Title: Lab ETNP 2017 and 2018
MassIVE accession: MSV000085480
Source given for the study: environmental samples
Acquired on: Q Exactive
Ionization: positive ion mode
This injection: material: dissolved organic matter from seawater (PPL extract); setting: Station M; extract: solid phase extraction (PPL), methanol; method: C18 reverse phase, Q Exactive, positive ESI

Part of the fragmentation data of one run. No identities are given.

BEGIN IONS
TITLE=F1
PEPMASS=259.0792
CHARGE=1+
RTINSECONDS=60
104.0710 2
110.0607 2
121.0651 2
139.0762 2
139.0871 3
149.0599 2
149.0712 2
155.0323 2
167.0824 2
199.1085 2
213.1253 3
227.1040 4
241.1180 3
259.0792 100
END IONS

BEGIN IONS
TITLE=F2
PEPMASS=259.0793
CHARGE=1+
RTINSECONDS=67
98.0604 1
109.0651 1
111.0448 1
121.0656 1
139.0869 2
149.0599 2
199.0592 2
199.1093 2
213.1254 1
227.0544 1
233.0650 1
241.1220 3
241.1560 2
259.0797 100
END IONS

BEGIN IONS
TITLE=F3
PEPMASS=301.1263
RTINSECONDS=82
87.0443 1
95.0492 1
124.0763 1
137.0598 2
147.1181 2
153.0551 2
182.0826 1
236.9206 2
241.1196 2
254.9333 2
273.1445 1
283.1314 4
284.1118 2
301.1264 100
END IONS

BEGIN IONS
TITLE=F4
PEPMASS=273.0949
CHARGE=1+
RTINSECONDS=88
95.0489 2
135.0807 3
155.0315 4
163.0752 3
167.9737 2
186.1291 2
208.9556 2
213.0905 3
213.1252 4
227.1426 2
229.1342 2
255.0843 2
255.1122 2
273.0946 100
END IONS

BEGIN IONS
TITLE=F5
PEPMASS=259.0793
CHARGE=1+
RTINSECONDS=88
99.0267 2
102.0554 2
111.0446 2
111.0799 2
128.0706 2
155.0330 2
169.0489 2
185.0932 2
195.1208 3
199.0581 3
199.1103 3
213.1268 3
241.1214 5
259.0797 100
END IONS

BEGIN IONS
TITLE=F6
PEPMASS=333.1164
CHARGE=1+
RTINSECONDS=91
110.0599 2
117.8885 1
124.0758 1
164.0706 1
189.0890 1
201.0734 4
232.1369 1
257.7690 1
273.0937 3
273.1456 4
315.1023 4
315.1621 2
333.1139 100
END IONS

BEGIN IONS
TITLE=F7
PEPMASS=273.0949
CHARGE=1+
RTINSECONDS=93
111.0810 1
112.0763 2
139.0388 2
150.0549 1
155.0322 3
182.0806 1
186.1271 3
208.9556 2
213.0731 2
213.0909 2
213.1255 2
255.0809 1
255.1379 2
273.0947 100
END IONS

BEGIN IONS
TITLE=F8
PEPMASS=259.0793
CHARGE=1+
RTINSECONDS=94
99.0271 2
102.0555 3
121.0653 2
128.0707 3
129.0738 2
154.0864 3
162.0766 3
185.0948 3
195.1217 3
199.0591 3
199.1091 4
227.1470 4
241.1226 6
259.0800 100
END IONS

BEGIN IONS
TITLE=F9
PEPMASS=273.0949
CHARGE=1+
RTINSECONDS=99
93.0705 2
98.0601 2
119.8392 1
135.0811 1
136.0762 2
155.0323 2
185.1339 1
208.9562 3
213.1262 3
227.1448 1
241.1194 2
255.0852 2
255.1374 3
273.0961 100
END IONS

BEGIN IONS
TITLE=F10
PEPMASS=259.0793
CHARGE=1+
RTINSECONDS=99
88.0759 5
95.0855 3
102.0554 5
128.0711 5
130.0868 3
139.0394 3
162.0764 3
195.1212 4
199.0585 4
199.1095 5
215.1168 4
227.1466 7
241.1231 6
259.0793 100
END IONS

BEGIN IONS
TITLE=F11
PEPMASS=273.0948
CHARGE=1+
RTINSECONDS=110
125.0601 3
130.0865 2
136.0763 2
155.0329 2
167.0705 2
185.0936 3
208.9551 2
213.1245 5
227.1427 2
229.1011 2
241.1194 2
255.0843 3
255.1364 4
273.0944 100
END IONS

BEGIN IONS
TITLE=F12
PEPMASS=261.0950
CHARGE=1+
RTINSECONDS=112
86.0967 4
95.0493 2
99.0446 2
110.0606 2
111.0443 2
173.0966 2
187.0774 3
187.1120 2
201.0912 3
215.1071 3
216.1029 2
237.9093 4
243.1153 2
261.0946 100
END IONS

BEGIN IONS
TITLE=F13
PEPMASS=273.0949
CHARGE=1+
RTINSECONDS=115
93.0702 2
111.0919 1
130.0874 1
151.0762 1
155.0696 1
185.0938 3
213.0743 1
213.1262 3
229.1351 1
241.1189 1
255.0799 1
255.1109 1
255.1361 3
273.0958 100
END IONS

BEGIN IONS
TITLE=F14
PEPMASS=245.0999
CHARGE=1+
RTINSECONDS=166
85.0288 1
86.0603 1
86.0967 1
95.0495 1
111.0443 2
125.0601 1
139.0759 1
153.0548 1
159.0095 2
167.0709 1
185.0818 1
199.1133 1
227.1468 1
245.1005 100
END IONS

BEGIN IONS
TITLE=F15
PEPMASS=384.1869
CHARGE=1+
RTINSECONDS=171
260.0924 51
303.1245 51
307.1266 55
310.1307 49
320.1147 62
331.1191 55
334.0941 51
348.1104 55
349.0953 67
349.1328 71
366.1210 100
366.1597 98
367.1006 97
367.1532 86
END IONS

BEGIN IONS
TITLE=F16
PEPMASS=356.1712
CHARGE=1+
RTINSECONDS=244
250.1065 49
261.1132 50
278.1039 75
296.1143 55
303.1236 64
306.0984 61
306.1346 49
310.1300 49
321.0975 59
321.1344 100
324.1089 90
338.1250 80
338.1612 77
339.1473 100
END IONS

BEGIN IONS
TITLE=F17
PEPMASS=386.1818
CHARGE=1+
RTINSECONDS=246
231.1021 44
273.1131 54
291.0872 60
291.1235 49
305.1027 49
305.1392 47
323.1133 65
333.1342 75
337.0929 49
351.1082 100
351.1451 92
354.1183 61
369.1133 66
369.1617 54
END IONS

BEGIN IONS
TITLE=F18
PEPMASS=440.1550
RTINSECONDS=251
359.1106 59
362.1266 79
377.1207 53
380.1385 51
390.1145 52
391.1006 53
394.1499 50
405.1107 100
405.1681 67
408.1243 95
408.1810 51
422.1358 51
423.1222 77
423.1849 50
END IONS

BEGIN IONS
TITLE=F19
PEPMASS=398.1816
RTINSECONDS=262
317.1394 25
320.1147 47
338.1216 29
345.1342 27
348.1095 38
363.1079 34
363.1455 53
366.1200 58
366.1568 35
380.1294 42
380.1765 27
381.1197 25
381.1616 50
398.1790 100
END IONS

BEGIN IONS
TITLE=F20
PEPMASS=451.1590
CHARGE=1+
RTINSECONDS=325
267.1025 11
313.1089 10
327.1244 12
341.1035 10
355.1195 10
359.1139 10
373.1296 18
387.1487 11
391.1398 12
401.1204 11
419.1342 19
419.1822 19
433.1482 13
451.1652 100
END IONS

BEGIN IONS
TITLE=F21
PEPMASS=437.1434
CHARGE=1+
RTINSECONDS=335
239.1070 9
281.1180 10
285.1135 10
299.1290 12
327.1244 10
341.1396 9
359.1107 10
359.1516 12
377.1224 10
387.1508 11
405.1218 11
405.1689 19
419.1800 12
437.1378 100
END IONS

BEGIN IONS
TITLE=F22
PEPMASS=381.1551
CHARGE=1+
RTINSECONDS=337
201.0910 37
215.1069 42
229.1224 32
243.1015 52
257.1174 44
275.1289 35
285.1127 34
303.1238 61
317.1392 35
321.1385 32
331.1189 41
349.1344 54
363.1445 44
381.1583 100
END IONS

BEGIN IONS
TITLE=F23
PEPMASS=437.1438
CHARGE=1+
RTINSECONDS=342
281.1179 12
299.0927 11
299.1288 12
313.1438 11
331.1197 10
341.1394 12
345.1382 12
359.1088 13
359.1545 12
387.1521 13
405.1121 15
405.1680 21
419.1809 11
437.1375 100
END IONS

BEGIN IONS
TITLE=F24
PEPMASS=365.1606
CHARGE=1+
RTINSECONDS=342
213.0914 32
227.1070 40
241.1231 45
245.1163 36
259.0964 34
259.1335 36
273.1143 40
287.1288 59
301.1444 32
305.1431 33
315.1245 33
333.1401 54
347.1506 40
365.1635 100
END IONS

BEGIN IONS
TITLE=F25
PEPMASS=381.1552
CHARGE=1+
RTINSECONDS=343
201.0912 39
215.1071 52
243.1019 65
257.1180 47
271.0974 37
275.1285 45
285.1128 59
289.1091 40
303.1241 75
321.1362 46
331.1194 41
349.1347 54
363.1466 41
381.1576 100
END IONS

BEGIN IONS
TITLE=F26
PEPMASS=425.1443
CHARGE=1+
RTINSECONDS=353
227.1068 29
255.1019 26
269.1180 28
273.1132 29
287.0922 30
287.1282 31
301.1078 26
315.1240 27
329.1392 35
347.1128 30
347.1501 28
375.1486 29
393.1667 34
425.1383 100
END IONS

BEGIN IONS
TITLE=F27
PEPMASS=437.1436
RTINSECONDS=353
239.1076 57
271.0977 58
281.1179 67
299.1287 64
313.1075 59
313.1444 61
327.1234 64
341.1393 76
345.1380 59
359.1131 62
359.1512 77
387.1486 74
405.1660 100
419.1797 59
END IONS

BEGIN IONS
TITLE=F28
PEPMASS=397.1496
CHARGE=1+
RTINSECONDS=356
203.1069 40
217.0866 45
231.1018 54
245.1177 43
259.0971 67
273.1126 57
287.0919 54
291.1233 52
301.1074 47
301.1442 43
305.1032 47
319.1182 78
365.1209 56
397.1467 100
END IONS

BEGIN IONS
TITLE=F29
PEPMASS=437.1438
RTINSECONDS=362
239.1074 61
271.0978 56
271.1310 53
281.1176 57
285.1132 54
299.1286 72
313.1081 54
327.1240 61
341.1393 67
345.1367 57
359.1505 79
387.1479 68
405.1660 100
419.1769 56
END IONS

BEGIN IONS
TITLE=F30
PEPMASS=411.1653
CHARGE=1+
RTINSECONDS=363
213.0914 52
227.1071 60
231.1021 60
245.1177 56
255.1021 66
259.0962 54
273.1126 84
287.1283 56
301.1077 73
315.1231 67
319.1194 62
333.1340 100
361.1293 60
379.1426 64
END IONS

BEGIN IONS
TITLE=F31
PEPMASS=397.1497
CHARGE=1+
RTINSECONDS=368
217.0867 50
231.1019 59
241.0867 47
259.0971 74
273.1126 56
277.1075 47
287.0920 54
291.1230 48
301.1072 50
305.1024 49
319.1179 71
347.1131 49
365.1202 48
397.1470 100
END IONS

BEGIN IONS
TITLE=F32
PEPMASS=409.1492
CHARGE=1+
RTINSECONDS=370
215.1070 17
243.1021 20
257.1188 18
271.0964 26
271.1328 17
285.1122 21
303.1232 18
313.1436 20
317.1029 18
331.1175 26
331.1546 19
349.1290 17
377.1216 23
409.1473 100
END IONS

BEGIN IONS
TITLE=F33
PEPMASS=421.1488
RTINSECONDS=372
269.1173 10
283.0963 11
283.1323 10
297.1479 9
311.1276 9
315.1228 10
325.1429 9
329.1027 9
343.1165 12
343.1551 11
361.1268 10
389.1230 12
389.1662 11
421.1469 100
END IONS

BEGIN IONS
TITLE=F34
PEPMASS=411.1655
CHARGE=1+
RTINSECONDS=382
227.1069 60
231.1020 62
245.1179 57
255.1020 66
259.0969 62
273.1126 87
287.1282 64
301.1074 78
315.1229 69
319.1184 63
333.1341 77
361.1292 61
379.1390 62
411.1712 100
END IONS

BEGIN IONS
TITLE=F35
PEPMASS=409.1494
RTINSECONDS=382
229.0863 17
243.1018 23
257.1174 20
271.0958 23
271.1319 22
299.1269 20
313.1423 20
317.1011 18
331.1166 24
331.1534 23
349.1273 20
359.1485 18
377.1217 24
409.1459 100
END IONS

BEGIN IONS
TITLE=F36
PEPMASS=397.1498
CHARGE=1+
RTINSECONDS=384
231.1022 57
245.0809 51
245.1177 51
259.0970 64
273.1128 53
287.0922 49
291.1233 53
301.1440 63
305.1029 59
319.1182 73
337.1289 49
347.1500 48
365.1198 56
397.1470 100
END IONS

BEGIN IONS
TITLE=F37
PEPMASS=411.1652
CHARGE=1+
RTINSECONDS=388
213.0915 61
231.1017 66
245.1180 67
255.1026 60
259.0970 64
273.1127 100
287.1280 76
301.1076 82
315.1233 72
319.1190 70
333.1341 89
361.1285 68
379.1385 75
411.1710 99
END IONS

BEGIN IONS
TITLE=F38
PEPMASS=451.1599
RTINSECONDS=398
239.1076 8
253.1228 9
267.1008 9
285.1113 9
299.1268 9
313.1055 12
313.1422 12
327.1218 8
341.1377 10
345.1346 9
373.1240 10
391.1378 9
419.1279 12
451.1560 100
END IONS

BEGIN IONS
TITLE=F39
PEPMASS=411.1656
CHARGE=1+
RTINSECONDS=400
213.0916 65
231.1022 68
245.1180 68
255.1022 72
259.0970 68
273.1126 98
287.1285 72
291.1231 61
301.1076 100
315.1231 60
319.1187 82
333.1343 94
361.1292 80
379.1386 62
END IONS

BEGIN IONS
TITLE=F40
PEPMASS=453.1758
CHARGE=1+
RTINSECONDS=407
227.1074 73
255.1021 89
269.1176 73
273.1131 71
283.0973 80
287.1284 71
297.1127 76
301.1076 75
315.1229 100
329.1397 79
343.1186 95
357.1338 69
361.1270 79
375.1451 94
END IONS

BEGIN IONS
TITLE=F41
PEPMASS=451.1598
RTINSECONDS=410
253.1233 10
267.1036 8
267.1382 8
269.1156 8
285.1110 9
295.1308 9
299.1260 11
313.1054 10
341.1367 10
345.1315 8
373.1234 9
373.1688 11
419.1234 9
451.1540 100
END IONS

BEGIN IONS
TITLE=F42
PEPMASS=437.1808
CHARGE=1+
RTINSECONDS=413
239.1077 33
257.1174 29
267.1019 32
271.1325 33
285.1127 39
299.1287 46
327.1233 42
341.1388 33
345.1341 39
359.1494 54
377.1625 31
387.1433 36
405.1586 39
437.1849 100
END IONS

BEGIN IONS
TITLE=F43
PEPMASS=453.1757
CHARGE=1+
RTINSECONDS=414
227.1074 65
255.1020 73
269.1177 74
273.1126 69
283.0971 78
297.1126 82
301.1074 78
315.1232 100
329.1392 59
343.1179 94
357.1329 59
361.1292 68
375.1442 99
421.1492 67
END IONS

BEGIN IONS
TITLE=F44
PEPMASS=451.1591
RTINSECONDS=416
239.1079 10
253.1230 8
295.1311 9
299.1262 10
313.1049 12
313.1416 12
341.1367 10
345.1322 8
355.1522 9
359.1499 8
373.1248 11
373.1668 8
419.1232 10
451.1544 100
END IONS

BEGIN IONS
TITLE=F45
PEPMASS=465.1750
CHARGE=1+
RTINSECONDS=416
253.1230 8
267.1020 8
281.1179 9
295.0969 9
299.1284 8
327.1237 11
355.1178 8
355.1553 9
369.1742 8
373.1255 9
387.1406 10
405.1545 10
433.1479 16
465.1789 100
END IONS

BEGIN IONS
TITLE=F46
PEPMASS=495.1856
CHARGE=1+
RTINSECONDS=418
255.1024 10
269.1174 9
279.1021 9
283.0968 10
297.1124 11
311.1281 12
325.1079 15
325.1444 9
343.1176 12
357.1334 13
385.1263 13
417.1527 12
463.1616 12
495.1863 100
END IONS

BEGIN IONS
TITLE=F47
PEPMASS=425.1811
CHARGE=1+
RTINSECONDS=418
227.1069 70
241.1229 68
245.1178 59
255.1021 60
269.1179 69
273.1124 74
287.1281 87
301.1441 55
315.1230 98
329.1390 64
333.1339 72
347.1497 100
375.1441 68
393.1597 56
END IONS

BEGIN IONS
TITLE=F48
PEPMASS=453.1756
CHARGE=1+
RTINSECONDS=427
227.1073 22
255.1019 28
269.1176 26
273.1126 23
283.0974 24
287.1281 24
297.1126 29
301.1075 25
315.1232 36
329.1391 24
343.1181 29
361.1292 26
375.1451 30
453.1811 100
END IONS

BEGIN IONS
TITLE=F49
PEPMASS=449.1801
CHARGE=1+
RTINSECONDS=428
265.1230 68
269.1179 73
283.1338 91
293.1170 59
297.1127 67
311.1285 99
325.1440 67
329.1393 65
339.1232 64
343.1552 66
357.1339 91
371.1489 75
399.1410 66
417.1558 100
END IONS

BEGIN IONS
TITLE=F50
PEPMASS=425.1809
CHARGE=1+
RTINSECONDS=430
227.1071 79
241.1225 56
255.1017 64
259.1332 60
269.1177 73
273.1125 71
287.1281 100
301.1436 62
315.1229 97
329.1389 69
333.1340 72
347.1497 88
375.1443 61
393.1566 65
END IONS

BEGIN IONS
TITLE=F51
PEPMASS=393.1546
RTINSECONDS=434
213.0918 18
227.1073 21
241.1227 19
255.1015 22
255.1379 18
273.1121 22
283.1329 18
287.1281 18
301.1072 19
315.1222 23
315.1590 24
333.1327 19
361.1279 20
393.1521 100
END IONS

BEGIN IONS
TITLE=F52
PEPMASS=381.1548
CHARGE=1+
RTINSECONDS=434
201.0912 45
215.1072 53
229.1224 44
243.1020 62
257.1172 42
261.1122 49
271.0965 42
275.1279 41
289.1068 50
303.1228 72
303.1589 43
321.1334 42
349.1282 58
381.1527 100
END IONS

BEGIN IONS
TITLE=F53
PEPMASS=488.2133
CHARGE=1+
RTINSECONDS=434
259.0971 59
273.1126 69
301.1078 87
315.1230 62
319.1181 65
329.1023 61
333.1335 82
347.1130 64
361.1284 96
379.1396 87
393.1554 100
411.1696 66
421.1438 87
439.1612 73
END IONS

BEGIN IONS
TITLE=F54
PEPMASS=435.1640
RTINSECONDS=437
269.1172 9
283.1327 7
297.1122 9
297.1485 8
315.1227 8
325.1437 8
329.1386 7
343.1178 9
343.1554 7
357.1328 10
357.1705 10
375.1430 8
403.1326 11
435.1628 100
END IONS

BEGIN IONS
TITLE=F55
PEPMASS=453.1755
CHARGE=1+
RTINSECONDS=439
227.1078 21
255.1022 26
283.0968 26
287.1276 20
297.1125 22
301.1071 22
315.1228 31
329.1384 21
343.1180 27
357.1335 20
361.1257 24
375.1410 23
421.1448 25
453.1794 100
END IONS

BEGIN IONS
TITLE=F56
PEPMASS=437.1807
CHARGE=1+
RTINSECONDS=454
239.1074 69
253.1234 59
257.1177 64
271.1332 69
281.1175 61
285.1126 67
299.1282 100
313.1439 66
317.1387 78
327.1231 94
345.1340 77
359.1492 96
377.1599 63
405.1546 76
END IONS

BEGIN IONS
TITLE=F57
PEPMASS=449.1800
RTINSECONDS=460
251.1089 6
269.1182 8
283.1335 8
297.1443 6
311.1280 11
325.1437 7
329.1393 7
339.1229 8
357.1338 9
371.1465 10
371.1908 6
389.1589 10
417.1526 9
449.1840 100
END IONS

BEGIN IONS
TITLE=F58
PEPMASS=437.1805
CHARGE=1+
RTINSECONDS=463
211.1124 16
239.1076 16
257.1178 16
271.1334 19
285.1122 17
299.1281 26
313.1440 16
317.1389 16
327.1230 21
345.1341 25
359.1493 21
377.1598 17
405.1535 22
437.1852 100
END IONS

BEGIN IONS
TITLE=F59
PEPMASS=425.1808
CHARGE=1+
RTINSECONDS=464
213.0915 46
227.1074 64
231.1021 46
241.1234 50
245.1173 54
255.1019 58
259.1334 46
269.1174 56
273.1125 71
287.1281 83
315.1230 76
333.1339 58
347.1494 72
425.1866 100
END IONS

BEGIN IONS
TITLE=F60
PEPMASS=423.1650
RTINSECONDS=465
229.1222 14
257.1179 17
271.1324 15
285.1117 17
285.1479 18
313.1064 14
313.1429 20
331.1169 18
331.1537 17
345.1321 15
345.1699 19
373.1650 15
391.1322 16
423.1620 100
END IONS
